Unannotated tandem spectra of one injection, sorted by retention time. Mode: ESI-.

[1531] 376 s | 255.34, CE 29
# ProductMz Int.
255.23 1.00
237.16 0.21
238.34 0.04
196.44 0.02
211.05 0.02
222.11 0.01
239.27 0.01
209.86 0.01
128.86 0.01
211.97 0.01
183.05 0.01
134.92 0.01
192.13 0.01
184.21 0.01

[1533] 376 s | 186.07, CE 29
# ProductMz Int.
166.98 1.00
146.84 0.45
123.84 0.41
167.84 0.41
165.84 0.41
147.92 0.36
91.87 0.19
90.71 0.19
92.84 0.18
115.86 0.17
124.94 0.17
122.93 0.16
148.89 0.15
121.87 0.14

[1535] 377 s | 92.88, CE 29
# ProductMz Int.
92.80 1.00
91.82 0.07

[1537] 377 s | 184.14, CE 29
# ProductMz Int.
165.98 1.00
164.94 0.56
145.94 0.38
88.87 0.37
147.00 0.35
120.77 0.23
122.88 0.14
123.92 0.13
91.94 0.13
140.93 0.13
144.88 0.13
90.88 0.12
138.85 0.11
89.90 0.11

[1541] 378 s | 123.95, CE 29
# ProductMz Int.
123.86 1.00
61.79 0.73
79.52 0.68
104.84 0.44
90.82 0.19
92.86 0.12
103.78 0.10
91.91 0.10
59.73 0.09
61.15 0.08
105.95 0.03
81.00 0.02
88.99 0.01

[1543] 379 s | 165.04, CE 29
# ProductMz Int.
136.92 1.00
120.92 0.94
148.86 0.53
132.90 0.50
164.86 0.34
146.88 0.29
92.72 0.26
73.77 0.24
101.89 0.22
74.80 0.22
136.01 0.21
100.84 0.21
133.92 0.20
86.90 0.16

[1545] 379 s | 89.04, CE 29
# ProductMz Int.
88.80 1.00
70.94 0.01

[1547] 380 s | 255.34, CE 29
# ProductMz Int.
255.26 1.00
237.08 0.22
238.01 0.06
194.06 0.05
209.28 0.04
124.07 0.03
199.95 0.03
211.00 0.03
161.80 0.03
209.99 0.02
212.22 0.02
239.11 0.02
243.29 0.02
224.98 0.02

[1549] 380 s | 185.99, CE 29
# ProductMz Int.
166.92 1.00
165.97 0.64
146.98 0.56
168.07 0.45
123.92 0.40
148.00 0.39
91.81 0.32
92.90 0.25
124.90 0.24
90.85 0.21
121.81 0.18
145.99 0.18
122.75 0.17
115.99 0.16

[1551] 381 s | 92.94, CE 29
# ProductMz Int.
92.78 1.00
72.88 0.01

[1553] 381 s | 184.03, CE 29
# ProductMz Int.
165.89 1.00
164.92 0.94
88.81 0.42
146.03 0.32
146.89 0.28
120.79 0.20
119.65 0.19
144.84 0.18
90.83 0.17
163.91 0.16
153.96 0.15
133.81 0.15
89.74 0.14
138.95 0.14

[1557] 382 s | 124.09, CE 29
# ProductMz Int.
61.71 1.00
79.49 0.87
123.94 0.76
104.90 0.55
103.85 0.32
91.79 0.15
90.85 0.10
59.70 0.09
105.86 0.08
92.73 0.07
60.88 0.07
96.90 0.05
81.98 0.02
108.95 0.01

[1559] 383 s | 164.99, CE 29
# ProductMz Int.
136.80 1.00
148.90 0.62
120.63 0.52
101.87 0.49
132.95 0.48
135.85 0.35
165.03 0.34
74.93 0.31
73.78 0.31
146.94 0.24
92.79 0.24
100.77 0.23
131.95 0.18
86.78 0.15

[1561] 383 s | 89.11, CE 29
# ProductMz Int.
88.68 1.00
87.78 0.11

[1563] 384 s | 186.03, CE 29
# ProductMz Int.
166.87 1.00
167.99 0.52
146.92 0.42
147.96 0.42
166.01 0.32
124.89 0.27
123.84 0.25
91.86 0.24
140.93 0.24
115.90 0.22
92.87 0.21
122.95 0.19
121.89 0.17
90.79 0.16

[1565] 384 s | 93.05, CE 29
# ProductMz Int.
92.72 1.00
73.72 0.01

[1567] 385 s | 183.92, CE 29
# ProductMz Int.
165.98 1.00
165.03 0.80
88.88 0.45
145.90 0.31
138.97 0.31
120.91 0.26
115.81 0.22
147.09 0.21
91.91 0.21
153.01 0.20
89.94 0.16
145.11 0.16
90.69 0.14
121.87 0.14

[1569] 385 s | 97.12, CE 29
# ProductMz Int.
52.62 1.00
78.89 0.02

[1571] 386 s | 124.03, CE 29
# ProductMz Int.
61.76 1.00
79.57 0.73
123.85 0.68
104.77 0.50
103.73 0.20
105.75 0.10
91.86 0.09
92.90 0.08
90.72 0.07
59.79 0.05
106.83 0.01

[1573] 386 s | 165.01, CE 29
# ProductMz Int.
136.76 1.00
101.81 0.58
132.97 0.44
120.74 0.38
135.96 0.31
149.05 0.28
100.75 0.27
165.09 0.27
146.95 0.26
73.85 0.24
74.90 0.21
92.88 0.20
102.87 0.16
86.81 0.13

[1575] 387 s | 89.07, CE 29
# ProductMz Int.
88.76 1.00
60.98 0.01

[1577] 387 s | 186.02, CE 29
# ProductMz Int.
166.85 1.00
167.96 0.48
123.83 0.46
124.99 0.43
165.96 0.41
146.95 0.39
147.94 0.39
141.06 0.31
91.87 0.25
92.82 0.18
154.04 0.16
122.89 0.16
89.94 0.16
148.98 0.15

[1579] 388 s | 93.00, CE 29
# ProductMz Int.
92.76 1.00
59.91 0.01
58.95 0.01
61.95 0.01

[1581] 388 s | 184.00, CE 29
# ProductMz Int.
165.92 1.00
164.84 0.71
88.75 0.64
139.00 0.42
120.86 0.32
140.95 0.29
146.95 0.26
145.95 0.25
123.04 0.19
131.90 0.19
123.85 0.18
139.94 0.18
115.82 0.18
153.95 0.15

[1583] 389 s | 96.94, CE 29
# ProductMz Int.
96.70 1.00
52.78 0.03

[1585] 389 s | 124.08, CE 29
# ProductMz Int.
61.70 1.00
79.84 0.59
123.75 0.49
104.80 0.39
79.15 0.28
103.80 0.15
91.75 0.12
105.80 0.11
92.86 0.05
59.86 0.04
60.85 0.04
90.73 0.03
96.87 0.03
94.77 0.02

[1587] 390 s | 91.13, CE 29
# ProductMz Int.
88.86 1.00
76.91 0.31
60.91 0.09

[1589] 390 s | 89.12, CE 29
# ProductMz Int.
88.74 1.00
87.75 0.08

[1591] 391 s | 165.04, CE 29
# ProductMz Int.
136.90 1.00
101.84 0.82
148.93 0.74
120.79 0.52
132.85 0.34
165.06 0.30
73.83 0.28
135.82 0.26
102.80 0.24
100.77 0.24
92.92 0.19
146.91 0.17
74.75 0.17
133.98 0.13

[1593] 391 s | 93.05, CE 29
# ProductMz Int.
92.72 1.00
72.90 0.01
71.93 0.01
90.88 0.01

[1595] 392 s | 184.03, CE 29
# ProductMz Int.
164.92 1.00
165.95 0.95
88.77 0.47
138.88 0.41
140.90 0.38
120.87 0.34
139.94 0.29
145.95 0.27
89.82 0.23
146.94 0.21
114.93 0.21
153.82 0.19
123.89 0.18
110.80 0.17

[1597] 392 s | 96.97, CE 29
# ProductMz Int.
96.74 1.00
52.68 0.03

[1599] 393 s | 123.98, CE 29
# ProductMz Int.
61.73 1.00
79.72 0.70
123.84 0.66
104.78 0.46
103.89 0.22
79.11 0.17
91.89 0.14
105.88 0.12
92.82 0.10
59.79 0.05
96.80 0.03
109.06 0.02
90.77 0.02
80.87 0.01

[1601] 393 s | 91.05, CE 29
# ProductMz Int.
90.86 1.00
88.95 0.01

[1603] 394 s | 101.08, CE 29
# ProductMz Int.
100.74 1.00
81.78 0.02
74.92 0.01

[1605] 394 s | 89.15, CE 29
# ProductMz Int.
88.77 1.00
87.67 0.04

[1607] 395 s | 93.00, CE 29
# ProductMz Int.
92.76 1.00
72.76 0.01
73.89 0.01
59.91 0.01
90.86 0.01

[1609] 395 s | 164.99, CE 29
# ProductMz Int.
136.88 1.00
101.90 0.78
148.91 0.65
120.88 0.49
132.76 0.33
164.94 0.32
73.70 0.30
74.74 0.29
135.85 0.28
133.91 0.21
146.77 0.21
100.94 0.21
92.83 0.17
102.96 0.16

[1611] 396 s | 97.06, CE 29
# ProductMz Int.
96.72 1.00
52.67 0.03
78.91 0.01

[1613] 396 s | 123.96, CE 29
# ProductMz Int.
61.75 1.00
79.50 0.79
123.86 0.39
104.90 0.24
103.93 0.07
92.04 0.06
106.03 0.04
59.77 0.03
92.79 0.03
91.14 0.02
94.84 0.01

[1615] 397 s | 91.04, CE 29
# ProductMz Int.
90.71 1.00
71.90 0.01
70.98 0.01

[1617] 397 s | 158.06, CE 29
# ProductMz Int.
158.06 1.00
112.81 0.03
111.69 0.03
138.94 0.02
128.93 0.01

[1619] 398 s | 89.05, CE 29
# ProductMz Int.
88.83 1.00
74.90 0.01

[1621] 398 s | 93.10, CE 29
# ProductMz Int.
92.72 1.00
73.74 0.01
61.98 0.01

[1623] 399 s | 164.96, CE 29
# ProductMz Int.
136.97 1.00
148.92 0.74
101.77 0.68
120.67 0.60
164.94 0.49
73.86 0.38
132.98 0.32
74.91 0.27
135.17 0.23
131.72 0.21
136.06 0.19
102.90 0.19
146.95 0.19
101.01 0.18

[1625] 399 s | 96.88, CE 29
# ProductMz Int.
96.78 1.00
52.73 0.03

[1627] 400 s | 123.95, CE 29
# ProductMz Int.
61.70 1.00
79.68 0.72
123.76 0.35
104.75 0.18
78.78 0.08
103.73 0.08
92.92 0.04
91.96 0.03
105.82 0.03
59.94 0.03
94.00 0.02
90.79 0.01
94.93 0.01
59.28 0.01

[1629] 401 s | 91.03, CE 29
# ProductMz Int.
90.70 1.00
58.99 0.01

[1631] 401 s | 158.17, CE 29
# ProductMz Int.
157.96 1.00
111.75 0.02
138.94 0.01
112.93 0.01
128.93 0.01

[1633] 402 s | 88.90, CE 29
# ProductMz Int.
88.77 1.00
70.88 0.01

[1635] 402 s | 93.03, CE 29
# ProductMz Int.
92.71 1.00
72.96 0.01

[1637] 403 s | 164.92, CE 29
# ProductMz Int.
136.89 1.00
101.88 0.72
120.84 0.69
148.82 0.49
132.96 0.35
73.76 0.24
135.97 0.23
164.85 0.20
102.94 0.19
146.89 0.17
133.97 0.16
74.85 0.15
101.01 0.14
75.84 0.12

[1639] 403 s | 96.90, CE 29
# ProductMz Int.
96.70 1.00
52.75 0.03

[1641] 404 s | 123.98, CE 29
# ProductMz Int.
61.67 1.00
79.57 0.95
123.84 0.46
104.81 0.15
103.90 0.06
92.04 0.03
92.97 0.03
96.72 0.03
90.76 0.02
59.77 0.01

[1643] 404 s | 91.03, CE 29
# ProductMz Int.
90.74 1.00
88.87 0.01

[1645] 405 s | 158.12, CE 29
# ProductMz Int.
158.08 1.00
111.81 0.02
112.99 0.02
138.96 0.01
128.89 0.01
113.91 0.01

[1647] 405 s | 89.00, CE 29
# ProductMz Int.
88.86 1.00
87.97 0.12

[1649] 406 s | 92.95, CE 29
# ProductMz Int.
92.79 1.00
60.89 0.01
73.89 0.01
71.97 0.01

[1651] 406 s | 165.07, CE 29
# ProductMz Int.
136.92 1.00
120.93 0.84
148.86 0.83
101.92 0.64
73.84 0.36
165.00 0.33
135.86 0.30
132.81 0.26
74.78 0.22
102.86 0.18
146.95 0.17
118.95 0.17
115.84 0.15
100.91 0.14

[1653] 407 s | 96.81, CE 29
# ProductMz Int.
96.75 1.00
52.65 0.04

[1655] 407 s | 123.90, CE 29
# ProductMz Int.
61.59 1.00
79.75 0.54
123.90 0.33
79.08 0.20
104.95 0.09
105.91 0.03
92.68 0.03
103.83 0.02
59.75 0.02
91.79 0.02
90.93 0.01
95.38 0.01

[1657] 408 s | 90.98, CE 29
# ProductMz Int.
90.61 1.00
89.09 0.01
70.89 0.01

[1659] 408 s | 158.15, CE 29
# ProductMz Int.
158.12 1.00
111.83 0.03
112.80 0.02
139.04 0.01
140.87 0.01
96.88 0.01
128.85 0.01

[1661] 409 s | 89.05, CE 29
# ProductMz Int.
88.75 1.00
87.85 0.11

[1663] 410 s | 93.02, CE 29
# ProductMz Int.
92.73 1.00
91.93 0.11

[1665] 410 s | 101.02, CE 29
# ProductMz Int.
100.85 1.00
81.77 0.02
57.94 0.01

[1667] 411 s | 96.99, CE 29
# ProductMz Int.
96.70 1.00
52.82 0.04

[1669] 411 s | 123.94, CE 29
# ProductMz Int.
61.75 1.00
79.82 0.61
123.82 0.37
79.11 0.28
104.81 0.16
91.72 0.06
92.92 0.03
105.72 0.02
103.87 0.01
77.73 0.01

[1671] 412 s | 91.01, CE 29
# ProductMz Int.
90.72 1.00
89.09 0.01
71.96 0.01

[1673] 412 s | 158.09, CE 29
# ProductMz Int.
158.06 1.00
139.04 0.02
112.85 0.02
140.01 0.01

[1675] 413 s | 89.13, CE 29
# ProductMz Int.
88.65 1.00

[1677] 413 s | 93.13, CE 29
# ProductMz Int.
92.79 1.00
73.90 0.01
60.83 0.01
90.88 0.01

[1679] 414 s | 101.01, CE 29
# ProductMz Int.
100.83 1.00
81.70 0.01
72.90 0.01
56.90 0.01
57.96 0.01

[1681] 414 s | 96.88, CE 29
# ProductMz Int.
96.90 1.00
52.64 0.03

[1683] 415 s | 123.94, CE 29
# ProductMz Int.
61.75 1.00
79.81 0.61
123.86 0.51
79.15 0.26
104.98 0.09
103.85 0.05
59.84 0.03
92.72 0.02
105.79 0.02
91.83 0.02

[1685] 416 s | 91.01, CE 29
# ProductMz Int.
90.69 1.00
70.91 0.01
71.98 0.01

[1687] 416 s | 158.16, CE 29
# ProductMz Int.
158.05 1.00
112.90 0.03
139.00 0.02
128.80 0.01
111.80 0.01
83.09 0.01

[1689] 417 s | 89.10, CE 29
# ProductMz Int.
71.01 1.00
74.92 0.27

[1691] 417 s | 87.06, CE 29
# ProductMz Int.
86.69 1.00

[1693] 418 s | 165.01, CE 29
# ProductMz Int.
136.96 1.00
101.81 0.61
120.80 0.60
148.92 0.57
164.99 0.33
135.84 0.24
73.79 0.22
132.84 0.18
132.04 0.18
134.07 0.18
74.81 0.17
102.78 0.16
100.83 0.16
146.95 0.14

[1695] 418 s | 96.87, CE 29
# ProductMz Int.
96.75 1.00
52.72 0.04

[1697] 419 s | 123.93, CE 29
# ProductMz Int.
61.80 1.00
79.59 0.80
123.73 0.34
104.88 0.10
77.92 0.04
103.99 0.04
105.77 0.04
91.78 0.02
90.77 0.01

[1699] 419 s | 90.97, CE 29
# ProductMz Int.
90.82 1.00
90.06 0.14

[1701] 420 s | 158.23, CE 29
# ProductMz Int.
158.11 1.00
111.76 0.02
112.92 0.02
114.88 0.01
138.82 0.01
130.06 0.01

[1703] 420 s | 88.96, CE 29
# ProductMz Int.
88.75 1.00
87.80 0.10

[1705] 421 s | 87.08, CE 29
# ProductMz Int.
86.75 1.00
86.07 0.11

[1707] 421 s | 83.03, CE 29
# ProductMz Int.
82.80 1.00
81.80 0.02

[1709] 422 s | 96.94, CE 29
# ProductMz Int.
96.74 1.00
52.71 0.03

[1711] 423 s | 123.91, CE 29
# ProductMz Int.
61.72 1.00
79.75 0.68
123.82 0.42
79.01 0.25
104.91 0.09
59.65 0.03
91.96 0.03
103.73 0.02
105.89 0.02

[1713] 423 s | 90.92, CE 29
# ProductMz Int.
90.74 1.00
59.89 0.01
72.88 0.01

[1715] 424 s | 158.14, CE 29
# ProductMz Int.
158.08 1.00
111.85 0.03
112.91 0.02
138.90 0.01
110.85 0.01
114.96 0.01
129.03 0.01
140.82 0.01
115.95 0.01
116.89 0.01

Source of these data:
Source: Nicotiana tabacum
Material: leaf
Strain: White Burley
Method: LC-MS negative ion mode, Thermo LTQ
Study: M-CMV infected Nicotiana tabacum
Accession: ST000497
